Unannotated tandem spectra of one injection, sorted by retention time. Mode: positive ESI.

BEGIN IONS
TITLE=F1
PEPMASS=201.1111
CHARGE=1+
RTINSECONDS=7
101.038 3
111.084 29
129.041 100
147.033 8
168.994 15
173.037 3
183.068 92
END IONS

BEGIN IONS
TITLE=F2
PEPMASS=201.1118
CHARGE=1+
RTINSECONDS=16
101.111 4
111.078 29
129.065 97
147.193 7
155.033 4
169.047 14
173.093 3
183.101 100
END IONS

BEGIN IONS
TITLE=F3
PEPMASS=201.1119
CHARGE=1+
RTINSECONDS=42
101.099 5
111.081 29
129.101 100
147.098 8
169.047 15
173.101 4
183.115 96
END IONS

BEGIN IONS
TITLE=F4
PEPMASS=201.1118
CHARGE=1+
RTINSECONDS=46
101.124 5
111.130 32
129.102 99
147.128 8
155.029 3
156.915 3
169.026 14
173.060 4
183.120 100
END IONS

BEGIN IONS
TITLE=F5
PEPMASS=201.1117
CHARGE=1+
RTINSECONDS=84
111.125 27
129.113 92
147.111 6
155.082 3
169.040 10
183.143 100
END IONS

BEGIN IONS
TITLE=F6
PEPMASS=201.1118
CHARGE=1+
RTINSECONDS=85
101.141 4
111.089 28
129.087 98
147.089 7
169.049 12
183.095 100
END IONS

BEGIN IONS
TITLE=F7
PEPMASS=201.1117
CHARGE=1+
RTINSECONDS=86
101.110 4
111.107 30
129.054 94
147.050 7
155.007 6
165.179 3
168.997 11
173.056 4
183.100 100
END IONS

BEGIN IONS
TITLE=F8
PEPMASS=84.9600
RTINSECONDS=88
55.001 14
57.044 100
68.985 5
END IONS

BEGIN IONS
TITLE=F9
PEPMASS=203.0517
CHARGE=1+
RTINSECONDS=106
81.015 13
83.075 29
113.059 4
133.129 4
143.039 100
157.015 8
185.011 16
END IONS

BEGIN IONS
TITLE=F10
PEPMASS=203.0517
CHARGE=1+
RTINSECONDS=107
80.998 12
82.983 11
113.104 14
115.154 4
129.159 16
143.010 100
185.058 16
185.998 4
END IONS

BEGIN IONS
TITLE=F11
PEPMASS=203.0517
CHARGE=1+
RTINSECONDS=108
83.078 8
113.110 12
139.885 6
143.133 100
185.061 24
END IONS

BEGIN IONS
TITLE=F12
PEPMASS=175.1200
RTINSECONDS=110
60.064 54
70.095 10
112.129 9
116.097 65
130.102 47
140.079 3
157.145 66
158.100 100
END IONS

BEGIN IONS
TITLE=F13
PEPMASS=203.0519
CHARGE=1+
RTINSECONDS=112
113.098 7
143.110 100
185.147 29
END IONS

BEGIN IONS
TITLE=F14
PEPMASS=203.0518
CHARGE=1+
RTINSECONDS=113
83.004 8
113.153 13
143.064 100
147.184 11
160.087 5
185.028 75
END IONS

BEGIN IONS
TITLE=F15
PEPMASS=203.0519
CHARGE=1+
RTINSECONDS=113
113.041 11
143.059 100
167.062 4
173.070 7
185.099 65
END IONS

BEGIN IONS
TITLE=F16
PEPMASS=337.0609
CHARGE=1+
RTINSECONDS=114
132.069 8
138.100 6
146.044 5
160.170 4
175.076 23
178.040 4
203.104 100
204.035 73
217.095 65
221.078 13
233.101 21
235.222 3
247.108 96
275.139 8
279.140 63
291.105 15
293.163 11
END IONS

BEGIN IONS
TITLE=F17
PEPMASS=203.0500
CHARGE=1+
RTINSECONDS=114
83.066 18
143.103 100
159.180 4
176.175 9
185.079 24
END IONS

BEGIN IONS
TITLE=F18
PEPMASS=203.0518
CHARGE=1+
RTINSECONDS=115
83.037 18
130.088 16
132.062 4
133.859 4
142.979 100
157.090 5
158.054 18
158.978 7
175.016 8
185.099 72
END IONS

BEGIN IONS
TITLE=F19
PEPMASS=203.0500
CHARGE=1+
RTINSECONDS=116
113.131 10
114.128 3
115.963 44
132.102 5
133.103 7
143.073 82
146.088 8
155.113 7
158.200 100
159.149 4
159.978 6
172.155 13
175.118 19
185.153 22
END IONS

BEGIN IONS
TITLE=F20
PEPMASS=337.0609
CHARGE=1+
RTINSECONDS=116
132.030 6
138.108 7
146.083 5
160.058 4
175.083 24
178.053 4
203.111 100
204.020 73
213.129 3
217.097 69
221.113 12
233.099 21
235.215 3
247.110 90
275.105 6
279.123 64
291.125 15
293.147 11
END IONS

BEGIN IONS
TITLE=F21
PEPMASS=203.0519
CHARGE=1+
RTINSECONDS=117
88.103 44
116.107 71
133.120 23
143.080 26
158.144 85
172.085 100
175.155 4
185.209 23
186.099 4
194.806 5
END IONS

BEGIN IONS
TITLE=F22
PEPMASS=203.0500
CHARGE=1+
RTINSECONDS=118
115.067 21
116.073 40
133.145 32
143.097 11
158.103 67
172.150 100
185.115 9
END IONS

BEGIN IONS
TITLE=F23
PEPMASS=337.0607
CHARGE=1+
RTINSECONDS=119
132.078 8
138.115 8
146.058 5
160.099 3
175.090 23
178.050 4
203.085 100
204.024 73
213.176 3
217.081 69
221.096 13
233.110 21
247.131 92
275.116 7
279.144 65
291.115 14
293.170 13
END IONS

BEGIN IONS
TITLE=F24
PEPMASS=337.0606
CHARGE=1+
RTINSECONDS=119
132.046 7
138.153 6
146.039 4
160.160 3
175.080 23
178.072 5
203.086 100
204.016 70
217.098 62
221.106 11
233.097 19
235.195 3
247.112 88
248.127 4
275.156 6
278.101 3
279.128 61
291.103 13
293.173 12
END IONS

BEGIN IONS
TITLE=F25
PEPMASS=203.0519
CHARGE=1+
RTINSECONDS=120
100.061 12
115.073 18
116.063 43
125.098 5
126.115 5
133.089 29
143.036 16
158.134 54
172.096 100
185.070 19
186.141 5
END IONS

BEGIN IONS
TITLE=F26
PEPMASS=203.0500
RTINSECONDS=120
115.088 28
116.112 43
126.148 9
130.134 3
143.153 35
158.134 75
172.144 100
175.172 4
185.148 35
186.167 6
END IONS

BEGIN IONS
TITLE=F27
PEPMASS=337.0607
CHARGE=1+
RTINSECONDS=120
132.058 7
138.086 6
146.047 4
160.097 4
175.089 22
177.998 4
203.098 100
204.027 74
205.057 4
217.093 60
221.106 12
233.109 17
247.141 88
248.086 4
275.085 7
277.152 3
278.323 3
279.134 65
291.142 14
293.177 11
END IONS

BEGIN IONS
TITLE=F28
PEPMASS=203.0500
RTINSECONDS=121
70.093 9
115.131 35
116.094 58
125.142 18
126.111 12
128.127 6
133.173 65
142.958 38
158.120 55
160.104 7
172.127 100
175.041 5
185.169 51
186.190 12
END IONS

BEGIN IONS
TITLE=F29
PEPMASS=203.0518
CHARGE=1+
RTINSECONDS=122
83.096 10
100.127 35
116.134 86
126.159 11
133.114 63
143.060 100
158.208 68
158.992 5
172.167 98
END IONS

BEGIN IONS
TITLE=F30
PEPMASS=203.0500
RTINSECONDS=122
70.087 8
79.018 4
83.055 5
113.088 9
116.151 52
125.163 10
133.160 26
134.864 3
143.080 100
158.140 42
172.200 79
185.181 62
END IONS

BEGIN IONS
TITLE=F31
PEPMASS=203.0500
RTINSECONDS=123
88.106 16
113.019 8
115.137 19
133.165 8
141.084 8
143.029 100
172.161 49
185.100 74
END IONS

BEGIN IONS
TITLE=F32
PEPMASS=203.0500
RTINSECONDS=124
82.967 6
100.105 26
103.100 5
116.136 31
143.123 55
143.969 4
157.015 5
158.144 66
158.876 10
161.179 11
172.164 100
173.978 3
184.963 75
END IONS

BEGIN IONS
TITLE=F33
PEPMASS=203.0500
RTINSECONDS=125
113.104 7
116.112 43
133.161 14
143.101 64
158.058 44
159.080 9
172.109 100
175.116 4
185.087 78
END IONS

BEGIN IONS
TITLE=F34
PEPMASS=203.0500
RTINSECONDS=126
88.106 20
113.078 6
116.064 14
132.008 7
133.165 23
143.055 100
157.012 9
158.171 23
172.173 53
175.226 28
185.119 81
186.153 5
187.203 7
END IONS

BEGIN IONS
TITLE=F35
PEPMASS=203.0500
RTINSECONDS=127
72.027 4
81.112 6
82.968 11
115.121 15
127.150 9
133.122 50
134.987 3
143.150 59
158.166 42
160.089 7
175.070 14
185.236 100
186.086 8
END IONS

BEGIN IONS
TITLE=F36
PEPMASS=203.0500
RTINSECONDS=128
70.099 13
83.007 3
116.147 47
125.084 19
133.057 50
143.055 90
158.205 54
172.199 100
175.112 19
185.115 72
185.876 5
END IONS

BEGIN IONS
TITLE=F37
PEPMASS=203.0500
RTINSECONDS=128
82.937 5
100.054 40
113.145 7
114.138 9
116.132 33
118.128 4
126.066 4
133.164 31
134.098 6
143.105 61
158.163 29
159.000 5
172.120 100
175.101 11
185.091 71
185.967 8
188.207 4
END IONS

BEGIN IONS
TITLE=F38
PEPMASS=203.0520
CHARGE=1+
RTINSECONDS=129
83.110 6
85.088 3
113.141 14
126.150 31
131.162 5
143.002 36
159.109 8
172.213 100
175.134 13
183.220 4
185.182 71
186.157 19
188.210 5
END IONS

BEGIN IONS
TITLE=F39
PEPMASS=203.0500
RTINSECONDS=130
83.091 5
107.029 5
114.042 4
115.022 31
116.126 77
129.148 4
130.151 3
131.074 8
133.156 53
143.042 79
159.202 4
160.194 5
161.181 7
172.172 90
175.071 11
183.072 5
184.038 8
185.105 100
188.014 4
END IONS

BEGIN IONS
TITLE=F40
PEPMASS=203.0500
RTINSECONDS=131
88.111 24
115.076 30
132.111 5
133.123 33
143.089 71
147.178 6
159.177 6
160.163 8
171.117 10
172.135 100
175.085 12
185.099 55
186.055 11
END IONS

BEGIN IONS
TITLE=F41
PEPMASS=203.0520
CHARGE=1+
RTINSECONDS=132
100.114 39
133.156 46
143.105 66
149.023 4
158.170 56
160.157 7
171.005 5
172.182 100
175.168 29
184.192 7
185.045 84
189.173 3
194.090 7
END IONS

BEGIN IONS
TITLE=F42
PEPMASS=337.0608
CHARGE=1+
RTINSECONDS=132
132.050 7
138.083 6
146.038 4
160.026 3
175.054 24
178.136 3
203.091 100
204.004 69
217.077 65
221.075 12
233.074 21
235.084 4
247.070 86
275.072 5
279.091 58
291.180 9
293.114 11
END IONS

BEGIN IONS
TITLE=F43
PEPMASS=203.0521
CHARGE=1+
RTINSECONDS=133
91.120 6
118.111 5
126.046 23
131.034 3
133.153 41
143.088 43
145.918 6
158.156 46
159.052 30
159.959 9
172.197 100
174.207 3
175.086 20
185.213 76
186.098 12
END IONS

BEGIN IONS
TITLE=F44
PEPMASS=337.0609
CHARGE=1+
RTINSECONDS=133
132.041 7
138.168 8
146.043 5
160.089 3
175.071 24
178.069 4
203.070 100
204.012 73
217.048 64
221.100 13
233.068 22
235.084 3
247.099 95
275.102 7
279.120 65
291.091 12
293.124 12
END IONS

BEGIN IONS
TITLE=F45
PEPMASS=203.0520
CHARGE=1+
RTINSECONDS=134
85.084 5
96.106 7
114.113 10
120.031 5
121.120 4
125.160 51
126.143 35
129.166 6
130.087 6
131.109 5
132.149 5
133.136 87
143.030 69
146.034 13
150.188 30
157.058 13
159.113 14
160.087 29
171.088 9
172.171 76
185.071 100
186.128 19
END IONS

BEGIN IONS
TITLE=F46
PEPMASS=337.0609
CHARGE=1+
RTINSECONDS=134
132.039 7
138.118 6
146.072 4
160.095 3
175.060 23
178.022 5
203.090 100
204.020 71
213.073 3
217.077 66
221.078 13
233.084 21
235.096 4
247.098 89
275.085 6
279.104 63
291.092 11
293.151 12
END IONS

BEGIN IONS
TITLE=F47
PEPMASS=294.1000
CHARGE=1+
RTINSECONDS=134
132.071 16
133.100 8
160.094 100
161.035 58
247.111 7
248.111 10
END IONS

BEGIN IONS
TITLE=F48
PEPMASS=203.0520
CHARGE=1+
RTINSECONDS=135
84.989 3
98.961 3
107.131 4
115.119 25
116.093 43
126.072 14
128.086 8
131.141 7
133.094 31
143.121 45
146.164 3
147.142 6
157.079 13
158.163 69
160.038 21
167.137 5
172.125 66
173.170 5
175.060 20
175.976 3
185.063 100
186.152 21
END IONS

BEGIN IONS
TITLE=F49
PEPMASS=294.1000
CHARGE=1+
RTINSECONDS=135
132.067 18
133.093 10
160.042 100
161.044 77
247.111 6
248.167 14
END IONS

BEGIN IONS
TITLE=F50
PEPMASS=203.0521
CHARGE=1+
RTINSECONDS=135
70.094 8
115.142 16
116.121 45
118.065 5
121.011 10
126.171 21
128.139 7
129.136 5
130.109 7
131.050 7
133.165 26
143.072 37
146.048 8
157.002 7
158.172 41
160.164 33
161.132 15
171.141 11
172.212 31
175.164 16
185.100 100
186.204 16
END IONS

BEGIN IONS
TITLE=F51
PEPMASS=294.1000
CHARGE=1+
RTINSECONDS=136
132.112 18
133.106 8
160.079 100
161.064 70
247.127 7
248.143 12
END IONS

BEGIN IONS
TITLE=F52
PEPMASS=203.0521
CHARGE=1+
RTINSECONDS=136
95.082 3
115.155 14
128.071 5
132.178 4
133.128 22
143.102 38
147.195 5
150.112 9
157.130 8
158.160 22
159.116 26
160.101 25
160.960 4
164.974 3
170.154 3
172.073 31
175.093 15
185.127 100
END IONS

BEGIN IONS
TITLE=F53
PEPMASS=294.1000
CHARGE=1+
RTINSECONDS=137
132.096 16
133.098 7
160.068 100
161.063 53
247.126 7
248.140 8
END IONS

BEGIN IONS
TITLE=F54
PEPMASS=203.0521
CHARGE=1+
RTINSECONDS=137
102.078 6
114.128 11
115.155 10
125.031 18
131.138 5
132.012 3
134.143 6
143.135 29
146.193 6
147.139 5
151.058 3
156.986 5
158.162 19
159.131 22
160.186 40
172.166 19
173.143 3
175.051 18
184.145 6
185.149 100
186.117 10
188.088 4
END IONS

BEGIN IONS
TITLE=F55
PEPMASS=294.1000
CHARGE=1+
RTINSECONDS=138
132.132 18
133.133 7
160.106 100
161.070 60
247.202 7
248.174 10
END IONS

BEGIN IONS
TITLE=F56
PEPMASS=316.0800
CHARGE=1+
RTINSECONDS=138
168.210 8
183.129 4
195.162 16
199.141 5
207.165 8
211.193 30
213.190 9
225.197 15
239.206 100
253.243 27
255.236 8
258.201 5
271.194 33
297.211 4
END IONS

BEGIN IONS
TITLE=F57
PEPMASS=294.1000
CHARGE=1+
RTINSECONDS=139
132.084 19
133.061 11
160.078 100
161.048 83
247.138 6
248.135 13
END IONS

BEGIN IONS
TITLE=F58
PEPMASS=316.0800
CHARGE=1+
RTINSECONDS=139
154.185 22
156.157 17
163.213 9
168.167 6
183.138 8
195.156 17
199.166 5
207.163 8
211.173 28
212.141 3
213.159 8
225.174 14
239.170 100
240.170 4
253.234 30
255.220 8
258.195 12
271.179 31
END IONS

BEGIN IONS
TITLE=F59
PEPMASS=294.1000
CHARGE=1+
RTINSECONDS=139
132.076 20
133.073 8
160.044 100
161.066 68
247.128 6
248.145 11
END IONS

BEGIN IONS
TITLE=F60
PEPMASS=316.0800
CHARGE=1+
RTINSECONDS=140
154.137 24
156.152 16
163.198 9
166.211 3
168.137 7
183.063 5
195.112 20
199.088 5
207.114 7
211.097 30
213.137 8
225.146 15
239.141 100
253.192 31
255.211 7
258.168 7
271.160 29
297.168 3
END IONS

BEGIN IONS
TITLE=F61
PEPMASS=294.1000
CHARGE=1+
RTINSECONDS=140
132.078 18
133.071 7
160.052 100
161.065 55
247.103 7
248.141 8
END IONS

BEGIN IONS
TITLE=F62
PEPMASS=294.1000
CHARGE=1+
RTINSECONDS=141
132.084 17
133.091 10
160.071 100
161.072 66
247.160 6
248.140 11
END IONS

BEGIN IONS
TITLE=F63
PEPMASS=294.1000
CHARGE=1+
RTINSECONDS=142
132.109 17
133.091 6
160.078 100
161.072 53
247.142 8
248.149 8
END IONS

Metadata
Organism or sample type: Homo sapiens
Acquired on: LTQ Orbitrap Velos (Thermo Scientific)
Study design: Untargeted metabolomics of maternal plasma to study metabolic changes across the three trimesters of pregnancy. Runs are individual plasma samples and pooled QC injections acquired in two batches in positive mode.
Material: maternal plasma
Dataset: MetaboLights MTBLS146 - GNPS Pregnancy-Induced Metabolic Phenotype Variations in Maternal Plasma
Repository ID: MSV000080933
